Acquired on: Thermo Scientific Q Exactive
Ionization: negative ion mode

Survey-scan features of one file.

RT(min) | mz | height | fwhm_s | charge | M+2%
7.16 | 168.832 | 4.0e4 | 6 | - | -
7.16 | 167.035 | 4.0e4 | 24 | - | -
7.16 | 172.040 | 3.8e4 | 10 | - | -
7.16 | 83.050 | 3.8e4 | 17 | - | -
7.16 | 157.062 | 3.7e4 | 6 | - | -
7.19 | 210.932 | 3.9e5 | 17 | - | -
7.19 | 173.004 | 3.4e5 | 13 | - | -
7.19 | 184.927 | 3.0e5 | 7 | - | -
7.19 | 236.045 | 2.9e5 | 13 | - | -
7.19 | 135.895 | 2.7e5 | 22 | - | -
7.19 | 205.050 | 2.4e5 | 20 | - | -
7.19 | 148.040 | 2.1e5 | 67 | - | -
7.19 | 150.887 | 2.0e5 | 14 | - | -
7.19 | 220.031 | 1.6e5 | 16 | - | -
7.19 | 143.071 | 1.6e5 | 93 | - | -
7.19 | 223.029 | 1.3e5 | 10 | - | -
7.19 | 187.039 | 1.3e5 | 14 | - | -
7.19 | 225.026 | 1.2e5 | 9 | - | -
7.19 | 94.030 | 1.1e5 | 30 | - | -
7.19 | 162.020 | 9.6e4 | 65 | - | -
7.19 | 188.023 | 9.1e4 | 10 | - | -
7.19 | 209.934 | 8.6e4 | 16 | - | -
7.19 | 329.082 | 7.6e4 | 6 | - | -
7.19 | 166.836 | 7.1e4 | 9 | - | -
7.19 | 120.045 | 6.9e4 | 17 | - | -
7.19 | 149.024 | 6.6e4 | 43 | - | -
7.19 | 326.760 | 6.3e4 | 10 | - | -
7.19 | 194.046 | 6.0e4 | 16 | - | -
7.19 | 163.840 | 5.9e4 | 14 | - | -
7.19 | 145.041 | 5.7e4 | 38 | - | -
7.19 | 227.023 | 5.2e4 | 7 | - | -
7.19 | 123.020 | 5.1e4 | 13 | - | -
7.19 | 124.040 | 4.9e4 | 83 | - | -
7.19 | 160.040 | 4.9e4 | 17 | - | -
7.19 | 272.795 | 4.7e4 | 11 | - | -
7.19 | 192.959 | 4.4e4 | 24 | - | -
7.19 | 311.912 | 4.0e4 | 10 | - | -
7.19 | 76.959 | 4.0e4 | 52 | - | -
7.19 | 96.009 | 3.7e4 | 62 | - | -
7.19 | 244.916 | 3.6e4 | 11 | - | -
7.19 | 89.016 | 3.6e4 | 26 | - | -
7.21 | 253.217 | 2.4e5 | 115 | - | -
7.21 | 152.035 | 2.2e5 | 129 | - | -
7.21 | 268.801 | 2.2e5 | 14 | - | -
7.21 | 152.884 | 2.0e5 | 14 | - | -
7.21 | 270.798 | 1.5e5 | 13 | - | -
7.21 | 121.033 | 1.3e5 | 40 | - | -
7.21 | 210.842 | 1.2e5 | 13 | - | -
7.21 | 118.051 | 1.0e5 | 46 | - | -
7.21 | 280.236 | 7.4e4 | 43 | - | -
7.21 | 192.030 | 7.3e4 | 13 | - | -
7.21 | 154.881 | 6.4e4 | 14 | - | -
7.21 | 213.052 | 6.1e4 | 24 | - | -
7.21 | 159.103 | 5.8e4 | 32 | - | -
7.21 | 118.030 | 5.7e4 | 51 | - | -
7.21 | 390.295 | 5.6e4 | 93 | - | -
7.21 | 166.015 | 4.8e4 | 45 | - | -
7.21 | 328.757 | 4.8e4 | 9 | - | -
7.21 | 246.914 | 4.8e4 | 10 | - | -
7.21 | 257.240 | 4.7e4 | 43 | - | -
7.21 | 165.019 | 4.7e4 | 78 | - | -
7.21 | 155.108 | 4.3e4 | 46 | - | -
7.21 | 215.093 | 4.0e4 | 19 | - | -
7.21 | 293.029 | 3.8e4 | 17 | - | -
7.21 | 211.931 | 3.7e4 | 14 | - | -
7.23 | 199.170 | 2.8e5 | 361 | - | -
7.23 | 74.024 | 2.8e5 | 35 | - | -
7.23 | 171.139 | 2.8e5 | 376 | - | -
7.23 | 129.092 | 1.9e5 | 158 | - | -
7.23 | 89.043 | 1.3e5 | 36 | - | -
7.23 | 266.804 | 1.2e5 | 14 | - | -
7.23 | 248.973 | 8.7e4 | 120 | - | -
7.23 | 137.892 | 8.6e4 | 17 | - | -
7.23 | 176.983 | 8.5e4 | 11 | - | -
7.23 | 82.030 | 7.4e4 | 100 | - | -
7.23 | 303.233 | 7.2e4 | 42 | - | -
7.23 | 102.056 | 6.1e4 | 82 | - | -
7.23 | 212.839 | 5.6e4 | 14 | - | -
7.23 | 136.893 | 5.4e4 | 20 | - | -
7.23 | 140.035 | 4.2e4 | 19 | - | -
7.23 | 253.033 | 3.9e4 | 16 | - | -
7.23 | 168.030 | 3.7e4 | 98 | - | -
7.26 | 154.062 | 2.9e5 | 36 | - | -
7.26 | 250.982 | 1.9e5 | 20 | - | -
7.26 | 122.033 | 1.6e5 | 602 | - | -
7.26 | 263.063 | 1.4e5 | 12 | - | -
7.26 | 227.087 | 1.3e5 | 118 | - | -
7.26 | 252.979 | 8.3e4 | 17 | - | -
7.26 | 208.845 | 7.9e4 | 14 | - | -
7.26 | 219.141 | 7.4e4 | 14 | - | -
7.26 | 207.047 | 6.6e4 | 19 | - | -
7.26 | 295.228 | 4.9e4 | 40 | - | -
7.26 | 189.861 | 4.8e4 | 7 | - | -
7.26 | 183.069 | 4.6e4 | 46 | - | -
7.26 | 203.046 | 4.4e4 | 19 | - | -
7.26 | 144.111 | 4.2e4 | 104 | - | -
7.28 | 243.082 | 3.3e5 | 37 | - | -
7.28 | 282.252 | 1.4e5 | 114 | - | -
7.28 | 79.939 | 9.0e4 | 12 | - | -
7.28 | 186.104 | 7.1e4 | 121 | - | -
